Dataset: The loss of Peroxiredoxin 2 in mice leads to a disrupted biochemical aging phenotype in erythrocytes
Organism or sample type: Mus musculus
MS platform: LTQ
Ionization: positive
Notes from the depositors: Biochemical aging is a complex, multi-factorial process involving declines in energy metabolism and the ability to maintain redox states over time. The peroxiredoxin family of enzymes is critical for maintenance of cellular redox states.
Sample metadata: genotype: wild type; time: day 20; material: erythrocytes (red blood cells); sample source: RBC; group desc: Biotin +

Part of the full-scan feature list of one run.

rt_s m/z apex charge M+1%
65 385.9 1.4e4 - -
65 276.1 1.2e4 - -
65 103.2 9.9e3 - -
65 447.8 7.2e3 - -
65 318.1 7.2e3 - -
65 596.1 7.0e3 - -
65 560.0 6.9e3 - -
65 277.1 6.9e3 - -
66 229.9 2.7e4 - -
66 192.1 2.2e4 - -
66 208.0 1.5e4 - -
66 229.1 1.1e4 - -
66 243.1 9.1e3 - -
66 269.1 8.5e3 - -
66 320.0 8.0e3 - -
66 358.9 7.7e3 - -
66 694.8 3.6e4 - -
66 158.2 1.4e4 - -
66 370.3 1.1e4 - -
66 193.1 9.9e3 - -
66 447.1 9.5e3 - -
66 490.9 7.6e3 - -
66 281.0 7.4e3 - -
66 265.2 6.5e3 - -
66 373.0 6.3e3 - -
67 247.1 2.4e4 - -
67 279.9 2.1e4 - -
67 219.2 1.3e4 - -
67 220.1 7.9e3 - -
67 236.0 7.6e3 - -
67 221.9 3.0e4 - -
67 212.2 1.4e4 - -
67 213.0 2.7e4 - -
67 484.4 2.0e4 1 25
67 365.1 1.7e4 - -
67 321.9 1.7e4 - -
67 267.2 1.4e4 - -
67 194.1 1.2e4 - -
67 320.9 1.1e4 - -
67 259.0 9.0e3 - -
